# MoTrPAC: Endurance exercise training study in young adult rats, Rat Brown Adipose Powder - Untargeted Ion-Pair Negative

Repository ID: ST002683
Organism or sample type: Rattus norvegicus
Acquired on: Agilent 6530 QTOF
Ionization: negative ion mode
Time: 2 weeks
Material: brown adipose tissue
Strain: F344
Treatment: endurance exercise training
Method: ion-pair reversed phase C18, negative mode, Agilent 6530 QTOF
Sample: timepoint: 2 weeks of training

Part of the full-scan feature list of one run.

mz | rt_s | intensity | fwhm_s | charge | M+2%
748.049 | 816 | 3.5e3 | 28 | - | -
551.014 | 816 | 3.3e3 | 16 | - | -
784.057 | 816 | 3.1e3 | 43 | - | -
734.051 | 816 | 2.9e3 | 29 | - | -
634.028 | 816 | 2.6e3 | 23 | - | -
493.005 | 816 | 2.4e3 | 13 | - | -
572.011 | 816 | 2.2e3 | 15 | - | -
830.058 | 816 | 2.1e3 | 36 | - | -
727.035 | 817 | 6.5e3 | 35 | 1 | -
737.040 | 817 | 5.5e3 | 42 | - | -
767.046 | 817 | 4.2e3 | 45 | - | -
684.038 | 817 | 3.8e3 | 45 | - | -
607.024 | 817 | 3.8e3 | 20 | - | -
567.017 | 817 | 3.7e3 | 30 | - | -
533.013 | 817 | 3.4e3 | 17 | - | -
843.055 | 817 | 3.4e3 | 19 | - | -
632.024 | 817 | 3.3e3 | 20 | - | -
664.033 | 817 | 3.2e3 | 50 | - | -
688.037 | 817 | 3.2e3 | 49 | - | -
774.050 | 817 | 3.0e3 | 36 | - | -
770.049 | 817 | 3.0e3 | 25 | - | -
682.034 | 817 | 3.0e3 | 43 | - | -
778.050 | 817 | 2.9e3 | 35 | - | -
648.029 | 817 | 2.8e3 | 18 | - | -
596.031 | 817 | 2.7e3 | 47 | - | -
750.044 | 817 | 2.6e3 | 7 | - | -
875.065 | 817 | 2.4e3 | 25 | - | -
618.019 | 817 | 2.3e3 | 28 | - | -
468.998 | 817 | 2.1e3 | 14 | - | -
1166.695 | 818 | 6.5e3 | 42 | - | -
693.037 | 818 | 5.3e3 | 31 | 1 | -
449.151 | 818 | 4.9e3 | 5 | - | -
649.025 | 818 | 4.8e3 | 58 | 1 | -
601.017 | 818 | 4.3e3 | 18 | - | -
589.023 | 818 | 3.8e3 | 17 | - | -
678.039 | 818 | 3.3e3 | 23 | - | -
706.042 | 818 | 3.2e3 | 44 | - | -
541.006 | 818 | 3.2e3 | 22 | - | -
676.039 | 818 | 3.2e3 | 33 | - | -
780.049 | 818 | 3.1e3 | 42 | - | -
656.042 | 818 | 3.1e3 | 18 | - | -
818.062 | 818 | 2.8e3 | 22 | - | -
660.037 | 818 | 2.7e3 | 49 | - | -
664.354 | 818 | 2.4e3 | 7 | - | -
824.056 | 818 | 2.3e3 | 36 | - | -
511.007 | 818 | 2.3e3 | 27 | - | -
580.038 | 818 | 2.3e3 | 12 | - | -
842.056 | 818 | 2.1e3 | 20 | - | -
448.174 | 819 | 1.1e4 | 5 | - | -
473.268 | 819 | 5.2e3 | 7 | - | -
793.058 | 819 | 4.4e3 | 11 | - | -
445.200 | 819 | 3.9e3 | 4 | - | -
575.020 | 819 | 3.4e3 | 29 | - | -
726.045 | 819 | 3.4e3 | 44 | - | -
547.011 | 819 | 3.3e3 | 16 | - | -
712.042 | 819 | 3.2e3 | 44 | - | -
690.043 | 819 | 3.2e3 | 34 | - | -
666.036 | 819 | 3.1e3 | 47 | - | -
762.048 | 819 | 3.0e3 | 34 | - | -
730.046 | 819 | 3.0e3 | 34 | - | -
772.047 | 819 | 3.0e3 | 28 | - | -
662.041 | 819 | 2.7e3 | 20 | - | -
861.063 | 819 | 2.6e3 | 22 | - | -
871.067 | 819 | 2.5e3 | 15 | - | -
668.034 | 819 | 2.5e3 | 17 | - | -
525.012 | 819 | 2.4e3 | 9 | - | -
612.035 | 819 | 2.4e3 | 9 | - | -
816.053 | 819 | 2.4e3 | 21 | - | -
654.029 | 819 | 2.2e3 | 8 | - | -
640.037 | 819 | 2.1e3 | 7 | - | -
739.039 | 820 | 5.3e3 | 43 | - | -
819.056 | 820 | 4.3e3 | 26 | - | -
621.021 | 820 | 3.8e3 | 13 | - | -
756.045 | 820 | 3.6e3 | 41 | - | -
571.012 | 820 | 3.5e3 | 17 | - | -
716.048 | 820 | 3.3e3 | 25 | - | -
646.031 | 820 | 3.2e3 | 35 | - | -
827.055 | 820 | 3.1e3 | 23 | 1 | -
732.045 | 820 | 3.1e3 | 25 | - | -
796.050 | 820 | 3.1e3 | 25 | - | -
430.292 | 820 | 3.1e3 | 7 | - | -
736.048 | 820 | 2.9e3 | 35 | - | -
280.159 | 820 | 2.8e3 | 90 | - | -
852.068 | 820 | 2.6e3 | 21 | - | -
521.008 | 820 | 2.3e3 | 9 | - | -
719.035 | 821 | 5.1e3 | 47 | - | -
359.185 | 821 | 4.3e3 | 5 | - | -
704.044 | 821 | 2.9e3 | 26 | - | -
808.055 | 821 | 2.6e3 | 30 | - | -
832.064 | 821 | 2.6e3 | 37 | - | -
782.056 | 821 | 2.5e3 | 22 | - | -
838.055 | 821 | 2.4e3 | 44 | - | -
1081.719 | 822 | 7.9e3 | 44 | - | -
362.158 | 822 | 7.8e3 | 5 | - | -
710.042 | 822 | 3.5e3 | 39 | - | -
591.012 | 822 | 3.3e3 | 5 | - | -
792.051 | 822 | 3.0e3 | 19 | - | -
702.037 | 822 | 2.9e3 | 19 | - | -
535.008 | 822 | 2.5e3 | 17 | - | -
996.741 | 823 | 9.6e3 | 43 | - | -
